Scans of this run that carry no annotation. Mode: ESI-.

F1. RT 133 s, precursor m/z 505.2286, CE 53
Big peaks [above 50% of base peak]: 51.2159, 76.8216, 85.1408, 94.1989, 111.3214, 126.3432, 129.5122, 131.0139, 135.0961, 138.5739, 235.4113, 260.6400

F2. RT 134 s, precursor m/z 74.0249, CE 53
Big peaks [above 50% of base peak]: 74.0248
Mid-size peaks [10-50%]: 53.4769, 56.0221, 62.8705

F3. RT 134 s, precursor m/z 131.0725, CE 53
Big peaks [above 50% of base peak]: 85.0664, 131.0727
Mid-size peaks [10-50%]: 62.9450, 87.9750

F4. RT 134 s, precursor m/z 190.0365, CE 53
Big peaks [above 50% of base peak]: 132.0467
Mid-size peaks [10-50%]: 93.7635, 98.7757, 118.1053, 155.3928

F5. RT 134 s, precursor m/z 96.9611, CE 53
Big peaks [above 50% of base peak]: 96.9610
Mid-size peaks [10-50%]: 79.9577
Small peaks [below 10%]: 53.9479, 58.8656, 59.6679, 88.6077

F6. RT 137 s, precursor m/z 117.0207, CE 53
Big peaks [above 50% of base peak]: 73.0297
Mid-size peaks [10-50%]: 55.0188
Small peaks [below 10%]: 71.0504, 117.0209

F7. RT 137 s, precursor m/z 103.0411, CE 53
Big peaks [above 50% of base peak]: 57.0344, 59.0137, 103.0412
Mid-size peaks [10-50%]: 73.0295, 82.0449, 91.9744

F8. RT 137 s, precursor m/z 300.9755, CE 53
Big peaks [above 50% of base peak]: 101.0405, 183.0463, 300.9758
Mid-size peaks [10-50%]: 63.0920, 65.9673, 79.9575, 80.9657, 91.9770, 112.9288, 139.1807, 183.0597, 208.1150, 218.1623

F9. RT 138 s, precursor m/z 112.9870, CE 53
Big peaks [above 50% of base peak]: 50.8039, 54.4828, 58.1949, 61.5958, 68.9959, 108.9118

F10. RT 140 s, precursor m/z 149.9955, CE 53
Big peaks [above 50% of base peak]: 61.5259, 69.1515, 69.7813, 91.9749, 98.6963, 149.9959

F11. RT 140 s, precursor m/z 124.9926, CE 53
Big peaks [above 50% of base peak]: 96.9610
Mid-size peaks [10-50%]: 79.9577, 124.9930
Small peaks [below 10%]: 50.5430, 58.7070, 72.5031, 73.5841, 88.1748

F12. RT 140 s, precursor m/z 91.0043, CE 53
Big peaks [above 50% of base peak]: 54.1367, 66.1241, 67.3659, 72.4087, 76.5752, 89.0677

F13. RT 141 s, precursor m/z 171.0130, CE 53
Big peaks [above 50% of base peak]: 79.9578, 171.0131
Mid-size peaks [10-50%]: 107.0515
Small peaks [below 10%]: 52.8237, 54.6966, 59.2951, 89.1495

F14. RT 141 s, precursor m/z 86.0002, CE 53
Big peaks [above 50% of base peak]: 86.0003
Mid-size peaks [10-50%]: 53.6340, 77.7569, 77.8290, 79.8105

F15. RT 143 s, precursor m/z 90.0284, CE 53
Big peaks [above 50% of base peak]: 90.0285
Small peaks [below 10%]: 66.0269

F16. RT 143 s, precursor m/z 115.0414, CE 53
Big peaks [above 50% of base peak]: 91.9732
Mid-size peaks [10-50%]: 51.6355, 59.2586, 68.3450, 70.3746, 71.7098, 78.0959, 78.9988

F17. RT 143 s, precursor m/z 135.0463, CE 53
Big peaks [above 50% of base peak]: 135.0466
Mid-size peaks [10-50%]: 70.0986, 89.0253, 91.9751, 99.9269, 107.0513, 117.0365, 118.9539

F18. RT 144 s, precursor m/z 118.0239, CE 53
Big peaks [above 50% of base peak]: 74.0332
Mid-size peaks [10-50%]: 62.8251, 77.2411, 82.0853, 91.9759, 114.5710

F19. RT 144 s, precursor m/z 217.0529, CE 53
Big peaks [above 50% of base peak]: 119.0516
Mid-size peaks [10-50%]: 115.0222, 137.0622, 187.0434, 217.0524
Small peaks [below 10%]: 71.0143, 79.9579, 85.0109, 91.9740, 93.0355

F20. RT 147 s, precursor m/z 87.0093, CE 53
Big peaks [above 50% of base peak]: 87.0093
Mid-size peaks [10-50%]: 83.1830
Small peaks [below 10%]: 50.3905, 50.6664, 56.6660, 80.0745

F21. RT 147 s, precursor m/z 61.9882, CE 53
Big peaks [above 50% of base peak]: 61.9883

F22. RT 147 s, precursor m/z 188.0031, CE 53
Big peaks [above 50% of base peak]: 79.9577, 108.0469
Mid-size peaks [10-50%]: 107.0390, 188.0033
Small peaks [below 10%]: 116.0521, 117.0497

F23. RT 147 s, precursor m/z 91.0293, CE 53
Big peaks [above 50% of base peak]: 91.0293
Mid-size peaks [10-50%]: 68.6003
Small peaks [below 10%]: 50.0095, 61.2787, 61.4457

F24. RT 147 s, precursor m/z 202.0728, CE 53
Big peaks [above 50% of base peak]: 73.0297, 102.0572, 128.0367
Mid-size peaks [10-50%]: 91.9741, 202.0719

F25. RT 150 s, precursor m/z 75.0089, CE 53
Big peaks [above 50% of base peak]: 75.0090
Mid-size peaks [10-50%]: 57.3247
Small peaks [below 10%]: 51.6510, 53.8312

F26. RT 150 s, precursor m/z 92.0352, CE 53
Big peaks [above 50% of base peak]: 92.0354
Mid-size peaks [10-50%]: 56.7058, 59.8618, 63.2262, 67.3465, 71.0056, 71.9164, 86.7108, 89.2572

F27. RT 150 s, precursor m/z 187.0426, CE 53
Big peaks [above 50% of base peak]: 115.0222, 187.0422
Mid-size peaks [10-50%]: 52.6072, 74.4369, 131.8465, 146.5773, 151.6223

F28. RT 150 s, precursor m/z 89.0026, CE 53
Big peaks [above 50% of base peak]: 71.0141, 87.0095

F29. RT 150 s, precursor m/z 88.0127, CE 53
Big peaks [above 50% of base peak]: 52.3405, 57.4846, 62.8527, 69.3850, 73.9800, 82.8500

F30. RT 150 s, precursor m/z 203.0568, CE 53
Big peaks [above 50% of base peak]: 91.9755, 104.2979, 145.0149, 195.5318
Mid-size peaks [10-50%]: 63.4395, 70.3930, 72.1088, 72.8443, 75.5685, 89.9767

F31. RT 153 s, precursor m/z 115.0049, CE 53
Big peaks [above 50% of base peak]: 71.0140, 91.9772
Mid-size peaks [10-50%]: 53.6876, 61.8419, 78.8343, 84.3049, 106.8970

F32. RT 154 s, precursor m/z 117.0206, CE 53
Big peaks [above 50% of base peak]: 72.9932, 75.0091
Mid-size peaks [10-50%]: 53.3837, 54.8444, 58.2643

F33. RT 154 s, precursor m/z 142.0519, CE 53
Big peaks [above 50% of base peak]: 142.0521
Mid-size peaks [10-50%]: 59.8924, 65.3926, 69.2662, 69.5536, 98.0260

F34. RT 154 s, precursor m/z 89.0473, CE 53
Big peaks [above 50% of base peak]: 71.0139, 87.0095
Mid-size peaks [10-50%]: 72.9933

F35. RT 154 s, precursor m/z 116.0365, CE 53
Big peaks [above 50% of base peak]: 74.0249
Mid-size peaks [10-50%]: 76.0528, 77.0767, 78.0569

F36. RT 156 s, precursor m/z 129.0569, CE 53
Big peaks [above 50% of base peak]: 129.0573
Mid-size peaks [10-50%]: 54.1503, 55.6284, 58.2912, 65.2171, 66.4553, 86.1710

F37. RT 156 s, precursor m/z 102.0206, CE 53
Big peaks [above 50% of base peak]: 91.9733
Mid-size peaks [10-50%]: 50.7013, 51.2925, 55.8170, 63.6598, 82.3622, 97.6677

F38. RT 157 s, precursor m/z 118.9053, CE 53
Big peaks [above 50% of base peak]: 72.9933, 75.0091
Mid-size peaks [10-50%]: 87.0635

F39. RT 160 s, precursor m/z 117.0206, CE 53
Big peaks [above 50% of base peak]: 73.0296
Mid-size peaks [10-50%]: 55.0187
Small peaks [below 10%]: 71.0505, 99.9266, 117.0208

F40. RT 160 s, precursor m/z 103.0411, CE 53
Big peaks [above 50% of base peak]: 57.0344, 59.0137, 103.0411
Mid-size peaks [10-50%]: 56.9645, 73.0296

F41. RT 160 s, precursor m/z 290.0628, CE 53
Big peaks [above 50% of base peak]: 55.1122, 88.3897, 91.9744, 105.1380, 265.6511

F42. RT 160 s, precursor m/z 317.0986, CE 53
Big peaks [above 50% of base peak]: 89.0252, 91.9740, 161.9338, 187.7877
Mid-size peaks [10-50%]: 67.0085, 73.0447

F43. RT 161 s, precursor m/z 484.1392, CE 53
Big peaks [above 50% of base peak]: 79.9578, 91.9742, 256.0652
Mid-size peaks [10-50%]: 66.4851, 66.8709, 160.4045, 215.2958

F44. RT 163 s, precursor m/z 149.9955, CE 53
Big peaks [above 50% of base peak]: 58.3569, 71.3486, 109.2682, 149.9957

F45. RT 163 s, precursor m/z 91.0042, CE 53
Big peaks [above 50% of base peak]: 53.0825, 66.2258, 81.9105

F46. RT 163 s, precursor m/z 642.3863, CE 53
Big peaks [above 50% of base peak]: 61.9882
Mid-size peaks [10-50%]: 221.1959, 403.3566, 579.3895
Small peaks [below 10%]: 73.9857, 85.1105, 101.9392, 198.7948, 302.1269

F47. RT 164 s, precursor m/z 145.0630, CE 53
Big peaks [above 50% of base peak]: 56.0652, 102.0571, 102.9844
Mid-size peaks [10-50%]: 71.0769

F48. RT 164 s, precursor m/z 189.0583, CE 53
Big peaks [above 50% of base peak]: 189.0583
Mid-size peaks [10-50%]: 71.0140, 89.0253, 91.9739, 109.0306, 115.0222, 115.9223, 117.0380
Small peaks [below 10%]: 53.0595, 57.9579

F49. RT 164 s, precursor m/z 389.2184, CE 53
Big peaks [above 50% of base peak]: 75.0090, 91.9745, 389.2180
Mid-size peaks [10-50%]: 55.0188, 85.0301, 347.9361

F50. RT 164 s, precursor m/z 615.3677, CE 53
Big peaks [above 50% of base peak]: 91.9768, 141.8875, 181.2113, 216.2001, 356.7654, 403.3576, 482.7565, 579.3898, 599.9146
Mid-size peaks [10-50%]: 56.9621, 98.0938, 156.1040, 271.0382

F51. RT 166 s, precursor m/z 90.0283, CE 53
Big peaks [above 50% of base peak]: 90.0284
Small peaks [below 10%]: 52.9087, 66.8898, 72.0174

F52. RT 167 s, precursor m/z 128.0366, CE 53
Big peaks [above 50% of base peak]: 128.0364
Small peaks [below 10%]: 51.9401, 56.9576, 82.0303, 92.0489

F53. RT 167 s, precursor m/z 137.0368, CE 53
Big peaks [above 50% of base peak]: 94.0307, 137.0369
Mid-size peaks [10-50%]: 93.0354
Small peaks [below 10%]: 65.0396, 119.0261

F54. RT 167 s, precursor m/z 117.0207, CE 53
Big peaks [above 50% of base peak]: 74.0330
Mid-size peaks [10-50%]: 51.5423, 54.0713, 82.4673, 86.7800, 88.3866, 100.6556, 102.7324, 104.3851, 108.7682, 112.4627, 112.6279

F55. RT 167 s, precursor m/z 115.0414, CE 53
Big peaks [above 50% of base peak]: 71.0139
Mid-size peaks [10-50%]: 72.9430, 104.8495

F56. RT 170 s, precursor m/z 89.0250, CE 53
Big peaks [above 50% of base peak]: 89.0251
Small peaks [below 10%]: 71.0139, 87.0094

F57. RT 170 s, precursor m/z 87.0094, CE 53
Big peaks [above 50% of base peak]: 87.0094
Small peaks [below 10%]: 53.9645, 59.0136, 67.0917, 68.0255

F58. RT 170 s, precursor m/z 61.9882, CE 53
Big peaks [above 50% of base peak]: 61.9883

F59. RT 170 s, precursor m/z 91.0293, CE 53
Big peaks [above 50% of base peak]: 91.0294
Mid-size peaks [10-50%]: 64.8415, 69.5233, 75.5409

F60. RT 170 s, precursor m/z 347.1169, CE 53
Big peaks [above 50% of base peak]: 79.9576, 80.9655, 122.0388, 347.1180
Mid-size peaks [10-50%]: 79.0238, 96.9609, 134.0387, 135.0467, 149.0614, 150.0690, 241.8894, 265.1441, 267.1589, 309.3319

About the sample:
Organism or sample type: Rattus norvegicus
Instrument: Thermo Q Exactive Orbitrap
Dose: 15 mg/kg/day
Time: 3 weeks treatment
Treatment: fluoxetine
Material: serum
Health: control (group housed)
This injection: group: Control
Dataset: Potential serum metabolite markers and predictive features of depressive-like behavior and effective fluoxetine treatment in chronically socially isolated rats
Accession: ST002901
